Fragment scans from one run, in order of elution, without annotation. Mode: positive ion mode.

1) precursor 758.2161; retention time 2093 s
m/z (Th)  relative abundance (%)
299.0607  100
359.0269  71
149.0443  56
184.0725  55
281.0501  54
415.0351  43
355.0683  41
221.0831  34
225.0419  33
341.0162  32
239.0938  23
344.9749  21
167.0546  18
285.0085  14

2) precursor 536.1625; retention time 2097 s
m/z (Th)  relative abundance (%)
299.0608  100
281.0503  57
149.0444  49
415.0352  43
344.9751  20
359.0274  16
167.0549  15
223.0627  10
221.0834  9
341.0165  7
239.0940  7
326.9643  4

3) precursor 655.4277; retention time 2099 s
m/z (Th)  relative abundance (%)
599.3064  100
637.6155  87
595.4639  70
597.6399  53
638.4226  53
543.4579  45
535.4332  21
557.6511  17
592.2216  16
393.4350  16
636.8333  15
570.2848  15
617.5773  14
619.7043  14

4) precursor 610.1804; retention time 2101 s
m/z (Th)  relative abundance (%)
355.0687  100
285.0088  97
221.0835  51
299.0609  50
149.0444  45
239.0940  34
281.0503  28
400.9835  25
344.9754  17
418.9939  17
167.0548  14
266.9981  11
415.0353  9
225.0421  7

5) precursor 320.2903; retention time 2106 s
m/z (Th)  relative abundance (%)
302.2151  100
303.2624  73
259.9843  30
224.1690  24
284.3559  17
151.1540  14
221.0968  13
185.1259  11
220.2004  10
207.2277  8
137.1602  8
161.1466  8
264.2351  8
194.1977  7

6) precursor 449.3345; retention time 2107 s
m/z (Th)  relative abundance (%)
431.4137  100
413.4268  14
389.3250  10
393.3798  9
432.3641  8
123.1416  8
375.3439  6
433.0913  6
419.4899  6
391.3711  5
361.3503  5
349.3446  5
403.4799  5
407.4888  4

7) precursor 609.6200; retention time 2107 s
m/z (Th)  relative abundance (%)
355.0686  100
221.0834  20
299.0607  18
285.0090  11
239.0940  11
415.0349  11
149.0444  10
281.0502  9
400.9833  7
553.3064  6
418.9947  6

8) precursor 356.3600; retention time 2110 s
m/z (Th)  relative abundance (%)
338.3196  100
339.3412  58
296.3250  19
269.0220  15
268.0081  11
295.2892  10
300.3599  9
266.9617  9
321.3245  9
297.1979  7
310.3690  6
314.2169  5
298.2921  5
285.3032  4

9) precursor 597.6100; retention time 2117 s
m/z (Th)  relative abundance (%)
579.4450  100
299.3280  98
298.3005  46
300.2904  42
489.4725  35
580.4872  31
505.4439  31
487.3623  24
597.6154  19
341.1980  9
251.1301  8
475.4814  7
383.3892  4

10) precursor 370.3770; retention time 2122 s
m/z (Th)  relative abundance (%)
354.9761  100
353.3988  50
259.1957  47
241.1225  14
147.0530  13
129.0731  9
335.3224  8
315.3792  7
283.1643  7
311.1511  5
297.2838  5
336.3663  4

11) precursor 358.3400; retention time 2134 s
m/z (Th)  relative abundance (%)
296.3299  100
340.3556  16

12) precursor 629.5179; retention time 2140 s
m/z (Th)  relative abundance (%)
518.5305  100
517.5239  19
544.5609  11
432.4361  11
431.4543  8
476.5756  7
475.5735  6
612.6016  5
613.5454  5
488.5557  5

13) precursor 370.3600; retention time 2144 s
m/z (Th)  relative abundance (%)
352.3563  100
325.3282  40
314.3406  39
324.3251  27
109.1008  5
340.3548  4
95.0852  4
328.0811  4
97.1008  4

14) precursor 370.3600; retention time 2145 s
m/z (Th)  relative abundance (%)
352.3890  100
314.3664  26
325.3213  12
353.3360  12
334.3259  7
335.3955  6
324.3972  5

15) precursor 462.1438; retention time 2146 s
m/z (Th)  relative abundance (%)
359.0242  100
443.3936  84
123.0796  68
95.0851  56
123.1171  48
119.0158  46
115.0756  42
341.0140  37
109.1009  33
262.8815  32
151.1488  32
106.8901  32
163.1095  29
405.3286  28

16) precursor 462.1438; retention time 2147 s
m/z (Th)  relative abundance (%)
445.2492  100
443.5034  13
446.1504  5

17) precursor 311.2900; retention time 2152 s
m/z (Th)  relative abundance (%)
293.3512  100
251.3055  17
237.2282  14
223.2310  10
253.2042  9
267.2853  9
227.2657  8
269.3234  8
156.8390  7
163.1010  6
207.2338  6
171.1674  6
109.1192  6
137.1357  5

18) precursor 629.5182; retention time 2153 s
m/z (Th)  relative abundance (%)
629.5193  100
517.3953  35
431.3349  18
543.4590  7
475.3974  7
461.3331  3
487.3967  2
363.2734  2
614.4969  2

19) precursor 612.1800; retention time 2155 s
m/z (Th)  relative abundance (%)
357.0663  100
355.0686  60
356.0692  38
221.0834  27
285.0087  23
149.0443  23
287.0057  20
299.0608  20
239.0938  18
301.0578  16
402.9810  13
281.0501  12
417.0323  11
223.0798  10

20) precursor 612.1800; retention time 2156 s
m/z (Th)  relative abundance (%)
357.1177  100
355.1480  53
356.1498  35
595.5033  11
579.2122  11
594.5931  10
373.2308  5
283.0923  4

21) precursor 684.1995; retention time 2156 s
m/z (Th)  relative abundance (%)
359.0273  100
355.0685  61
341.0166  51
429.0872  37
221.0833  32
225.0421  31
149.0443  28
285.0087  23
239.0939  23
299.0603  19
281.0500  11
400.9832  10
418.9938  8
167.0549  7

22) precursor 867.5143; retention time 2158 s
m/z (Th)  relative abundance (%)
385.3212  100
849.6241  95
695.6688  52
782.8086  32
311.2849  19
850.4657  17
769.5067  16
483.4143  14
283.3239  13
255.2408  13
737.6416  12
545.4731  11
808.7853  11
482.4329  11

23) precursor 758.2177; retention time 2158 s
m/z (Th)  relative abundance (%)
299.0606  100
149.0442  79
359.0273  66
184.0726  62
281.0500  47
221.0833  34
225.0418  34
344.9750  33
341.0167  27
285.0083  25
167.0548  22
355.0684  22
239.0938  22
415.0350  18

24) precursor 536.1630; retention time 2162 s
m/z (Th)  relative abundance (%)
299.0606  100
281.0501  57
149.0442  48
415.0348  45
344.9749  21
359.0272  17
167.0548  16
221.0833  10
223.0625  10
341.0167  8
239.0937  6

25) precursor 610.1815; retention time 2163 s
m/z (Th)  relative abundance (%)
356.0690  100
355.0684  69
285.0086  28
221.0833  26
299.0606  20
149.0444  20
286.0088  19
239.0938  17
300.0611  16
222.0838  12
281.0504  11
416.0351  11
401.9831  10
282.0504  9

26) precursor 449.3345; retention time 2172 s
m/z (Th)  relative abundance (%)
431.4643  100
432.3750  14
413.5057  10
389.2758  9
391.4795  8
433.2814  7
393.4535  7
319.3338  6
291.2551  6
403.4710  5
405.4309  5
123.1417  5
407.3431  5
239.2588  4

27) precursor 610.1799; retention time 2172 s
m/z (Th)  relative abundance (%)
355.0686  100
285.0087  29
221.0834  25
299.0608  23
149.0443  17
239.0939  17
281.0501  13
400.9831  11
415.0350  10
418.9938  8
167.0547  5
344.9755  5

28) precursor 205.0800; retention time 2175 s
m/z (Th)  relative abundance (%)
187.2180  100
149.1156  56
121.0879  25
159.1491  22
163.2110  21
145.0512  19
188.1069  16
177.8812  15
147.0774  13
123.0772  12
135.1238  12
195.0735  6
81.0320  5
91.0877  5

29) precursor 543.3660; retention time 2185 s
m/z (Th)  relative abundance (%)
525.3782  100
526.5591  32
487.4018  23
483.4014  15
508.4673  12
485.4195  11
507.4947  10
469.3674  10
534.5379  9
498.4300  8
449.3435  7
467.5167  6
499.2192  6
353.2459  6

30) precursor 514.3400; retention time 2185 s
m/z (Th)  relative abundance (%)
514.3420  100
458.2799  47
402.2174  21
326.1867  2

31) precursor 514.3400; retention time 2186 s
m/z (Th)  relative abundance (%)
458.3096  100
402.2361  17
497.3892  8

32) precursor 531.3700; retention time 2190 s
m/z (Th)  relative abundance (%)
513.3734  100
475.4519  28
471.3583  16
486.3290  14
457.3777  12
495.2737  10
473.5256  8
455.4772  8
487.2971  8
401.2299  7
514.3837  7
425.3217  5
221.2211  5
437.4118  5

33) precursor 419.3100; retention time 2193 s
m/z (Th)  relative abundance (%)
275.2321  100
293.1808  84
363.3314  78
127.0902  74
402.4394  54
400.8683  18
361.3942  16
387.4405  15
345.2661  13
149.0312  13
359.2803  12
375.3817  10
261.1948  9
410.7707  8

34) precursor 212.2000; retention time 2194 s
m/z (Th)  relative abundance (%)
194.1308  100
152.1472  98
153.1526  41
195.1387  36
154.1721  34
166.2005  33
86.1165  32
170.2149  16
123.1440  15
177.0632  13
136.1282  13
127.0223  12
147.9806  8
142.1053  8

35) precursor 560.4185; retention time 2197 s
m/z (Th)  relative abundance (%)
542.4935  100
473.4303  62
543.5710  57
541.8035  36
502.5096  29
442.4207  17
525.4431  14
504.4664  12
516.5256  11
503.4525  11
485.5425  10
499.7881  10
500.6035  10
501.4531  10

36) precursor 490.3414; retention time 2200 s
m/z (Th)  relative abundance (%)
472.4837  100
473.3720  94
455.4374  17
371.1487  16
430.2223  16
446.4052  13
434.4419  12
458.4164  11
360.4271  9
405.3083  8
460.4208  8
402.2162  8
437.2475  8
401.1017  8

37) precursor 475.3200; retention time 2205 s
m/z (Th)  relative abundance (%)
419.2597  100
363.1974  97
362.1948  64
475.3225  29
418.2571  26
361.1923  7

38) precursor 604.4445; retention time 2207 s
m/z (Th)  relative abundance (%)
132.0481  100
587.5198  69
586.5110  65
544.4108  23
569.6157  23
545.0380  14
585.6396  12
519.4230  12
568.6760  12
473.4482  11
546.5417  11
531.8082  10
520.4080  10
572.6028  10

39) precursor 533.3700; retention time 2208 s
m/z (Th)  relative abundance (%)
474.3995  100
515.4962  53
473.4567  36
475.5556  14
516.4984  14
447.6906  6
497.5664  5
401.1743  5
271.0787  5
445.3235  4

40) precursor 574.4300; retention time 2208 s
m/z (Th)  relative abundance (%)
102.1274  100
227.1995  40
255.2305  39
228.2032  12
256.2347  11
516.3475  9
199.1683  8
283.2613  7
102.0909  5
515.3379  4

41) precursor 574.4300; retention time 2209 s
m/z (Th)  relative abundance (%)
516.5228  100
556.5375  71
473.4741  43
515.4695  27
227.2524  26
557.4896  26
555.5472  25
489.3774  22
255.1797  18
518.5096  15
517.5147  15
514.3188  14
539.3919  13
565.3456  11

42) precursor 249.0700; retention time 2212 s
m/z (Th)  relative abundance (%)
132.1288  100
118.1131  32
231.1509  13
232.2135  4

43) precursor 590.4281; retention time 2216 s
m/z (Th)  relative abundance (%)
573.4825  100
572.5577  29
530.5065  9
505.3786  5
555.4451  5
532.4102  5

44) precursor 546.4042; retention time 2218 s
m/z (Th)  relative abundance (%)
473.3555  100
529.4387  95
528.5414  32
490.4523  18
527.6851  9
511.4907  8
510.3761  7
486.3770  6
420.1685  5
538.0684  5
489.3301  5
487.4664  5
433.4315  5
461.2912  5

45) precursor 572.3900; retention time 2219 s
m/z (Th)  relative abundance (%)
514.3419  100
458.2791  16
572.3963  9
100.1118  8

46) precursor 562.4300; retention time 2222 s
m/z (Th)  relative abundance (%)
467.1598  100
544.6014  94
545.4570  36
475.3522  31
543.6505  25
503.4822  23
504.5290  20
527.4290  18
526.4236  17
474.3825  16
502.5965  15
516.5891  15
477.3895  11
479.2751  10

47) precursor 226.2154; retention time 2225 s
m/z (Th)  relative abundance (%)
167.1804  100
166.1691  62
208.1852  34
150.1636  24
141.1134  18
209.2369  16
86.0994  13
155.1451  10
190.2128  8
123.1275  8
180.2017  5
167.9189  5

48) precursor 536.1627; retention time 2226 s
m/z (Th)  relative abundance (%)
299.0608  100
281.0503  57
149.0443  48
415.0351  43
344.9751  21
359.0274  16
167.0549  15
221.0834  10
223.0628  10
341.0166  8
239.0938  6
326.9640  4

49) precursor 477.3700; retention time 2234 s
m/z (Th)  relative abundance (%)
459.4908  100
421.3495  36
460.3757  25
420.3993  20
419.4804  18
417.4120  10
403.2510  8
431.7118  7
441.5118  7
445.3842  6
277.2451  5
375.4416  5
123.1133  5
271.1704  4

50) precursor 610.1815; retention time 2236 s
m/z (Th)  relative abundance (%)
355.0686  100
285.0087  28
221.0834  24
299.0608  21
239.0940  17
149.0444  16
281.0502  11
400.9835  10
415.0353  10
418.9939  8
344.9756  4
167.0549  4

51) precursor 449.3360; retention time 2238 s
m/z (Th)  relative abundance (%)
431.4094  100
432.3192  12
389.3631  10
413.4164  8
433.1898  6
391.4086  5
417.3963  4
403.4726  4

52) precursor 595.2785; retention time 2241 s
m/z (Th)  relative abundance (%)
578.1745  100
239.1677  28
322.0195  19
576.7557  8
535.2513  6

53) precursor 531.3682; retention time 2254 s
m/z (Th)  relative abundance (%)
513.4951  100
475.4881  68
514.4297  22
473.5173  20
471.2907  18
495.4352  17
487.5823  16
418.4309  15
459.5581  13
496.3689  10
311.2994  9
489.4005  8
512.7467  8
325.2675  8

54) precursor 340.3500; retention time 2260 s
m/z (Th)  relative abundance (%)
323.3583  100
322.3482  56
305.3394  45
304.3300  29

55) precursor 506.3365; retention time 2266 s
m/z (Th)  relative abundance (%)
488.5153  100
489.4537  51
408.3307  27
471.3729  14
448.4180  13
497.7460  11
447.3751  9
446.4696  9
443.3777  8
462.2659  8
470.4476  7
376.4043  6
474.5639  6
490.2060  6

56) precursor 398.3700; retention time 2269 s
m/z (Th)  relative abundance (%)
380.3916  100
381.3869  59
352.3275  35
299.2330  29
363.3986  13
127.9761  10
366.4406  10
340.3882  10
267.2766  8
339.1806  8
356.3871  8
353.3232  7
321.0536  6
199.0316  5

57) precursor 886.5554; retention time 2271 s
m/z (Th)  relative abundance (%)
509.2141  100
485.3718  64
827.6418  44
868.7332  40
869.6844  23
802.5325  15
801.5446  14
626.6658  13
849.8956  12
850.6799  10
685.6790  10
550.3964  9
625.7201  8
624.5834  8

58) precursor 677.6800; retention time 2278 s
m/z (Th)  relative abundance (%)
339.4017  100
340.3848  65
338.3878  54
659.5581  14
661.6547  12
617.5124  6
660.7043  4
618.5380  4
593.3613  4
619.4919  4

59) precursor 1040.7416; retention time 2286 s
m/z (Th)  relative abundance (%)
255.2158  100
227.2027  53
1023.8400  25
255.9517  4

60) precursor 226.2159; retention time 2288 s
m/z (Th)  relative abundance (%)
167.1998  100
209.2199  73
166.1322  57
208.2299  55
150.1806  34
100.0970  23
141.1124  16
155.2016  6
122.1058  6
194.1879  5
170.2165  5
154.0792  4

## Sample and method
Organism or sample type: Homo sapiens
Mass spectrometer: LTQ Orbitrap Velos
Study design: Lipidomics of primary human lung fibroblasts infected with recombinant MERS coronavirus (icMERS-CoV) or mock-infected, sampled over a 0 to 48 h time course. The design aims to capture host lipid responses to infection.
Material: primary lung fibroblasts
Time: 36 h
Method: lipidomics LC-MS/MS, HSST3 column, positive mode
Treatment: icMERS-CoV infection
Dataset: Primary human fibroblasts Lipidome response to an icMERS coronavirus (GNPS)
